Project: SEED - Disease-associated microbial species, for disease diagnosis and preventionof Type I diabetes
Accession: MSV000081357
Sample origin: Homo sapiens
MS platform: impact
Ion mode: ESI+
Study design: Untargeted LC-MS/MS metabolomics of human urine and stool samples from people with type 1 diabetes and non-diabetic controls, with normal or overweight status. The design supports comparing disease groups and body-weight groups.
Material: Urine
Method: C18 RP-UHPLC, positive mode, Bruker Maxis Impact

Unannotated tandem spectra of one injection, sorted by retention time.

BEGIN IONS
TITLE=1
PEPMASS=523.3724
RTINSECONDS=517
112.090 5
365.154 6
520.374 4
520.439 4
520.497 28
521.350 39
521.500 13
523.370 100
END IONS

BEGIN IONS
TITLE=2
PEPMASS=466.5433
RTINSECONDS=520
464.333 2
464.436 10
466.543 100
END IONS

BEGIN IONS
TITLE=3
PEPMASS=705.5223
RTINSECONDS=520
158.966 2
184.076 15
226.954 6
337.108 4
338.112 2
365.141 28
366.146 5
414.316 2
641.461 2
670.969 2
677.460 2
685.776 2
702.486 5
702.606 2
703.467 12
703.503 14
703.809 3
703.962 2
705.525 100
END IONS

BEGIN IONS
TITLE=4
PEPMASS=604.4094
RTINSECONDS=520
101.060 3
261.112 4
337.118 2
365.142 11
428.246 2
601.382 4
601.430 10
601.465 8
602.418 6
602.906 3
604.410 100
END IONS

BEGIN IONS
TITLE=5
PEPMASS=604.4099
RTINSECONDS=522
101.060 3
261.116 4
307.194 2
333.213 2
337.109 2
365.143 9
428.242 2
601.438 10
601.907 5
602.421 7
602.477 3
602.551 2
604.410 100
END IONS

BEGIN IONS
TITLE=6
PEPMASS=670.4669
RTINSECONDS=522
177.114 1
640.441 1
640.930 2
641.434 1
667.412 5
667.494 7
667.904 2
667.955 2
668.420 2
668.475 4
668.525 3
668.924 1
670.469 100
END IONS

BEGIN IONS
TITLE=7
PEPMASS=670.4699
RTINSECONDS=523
117.092 1
175.136 1
255.161 1
365.138 1
366.145 1
563.389 1
634.442 1
640.432 1
640.943 1
649.917 1
667.405 2
667.463 3
667.522 3
667.943 1
668.409 1
668.454 1
668.529 1
668.770 1
668.918 1
670.469 100
END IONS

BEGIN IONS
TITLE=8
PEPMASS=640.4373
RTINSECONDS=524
115.077 2
283.267 2
284.276 2
305.160 3
309.289 2
310.283 2
325.204 2
329.203 1
337.109 3
460.817 1
501.314 1
590.398 3
637.439 3
637.537 3
637.613 2
637.923 2
638.421 4
638.550 4
638.916 2
640.440 100
END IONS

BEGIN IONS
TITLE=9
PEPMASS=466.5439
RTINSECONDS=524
214.256 2
242.294 5
243.297 2
353.275 2
464.311 2
464.434 9
466.544 100
END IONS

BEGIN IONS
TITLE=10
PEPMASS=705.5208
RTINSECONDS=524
158.968 6
184.076 48
226.956 22
365.143 89
366.144 21
540.464 6
542.448 9
670.411 9
670.471 77
670.972 43
671.472 15
685.484 5
702.445 13
702.539 20
703.469 30
703.958 8
705.523 100
END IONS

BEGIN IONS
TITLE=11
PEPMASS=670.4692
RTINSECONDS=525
117.093 1
667.429 1
667.533 1
668.451 1
670.469 100
END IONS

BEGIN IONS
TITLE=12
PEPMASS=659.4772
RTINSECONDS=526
117.093 90
157.124 20
175.136 33
186.127 23
233.180 36
255.160 13
291.225 21
305.165 22
309.287 29
313.201 20
331.216 30
371.245 17
389.259 60
429.284 18
447.298 42
505.342 31
506.337 13
563.388 40
619.417 13
621.427 27
626.410 16
626.926 14
641.428 14
656.087 31
656.429 70
656.530 19
656.772 15
656.965 17
657.375 19
657.431 49
657.503 100
END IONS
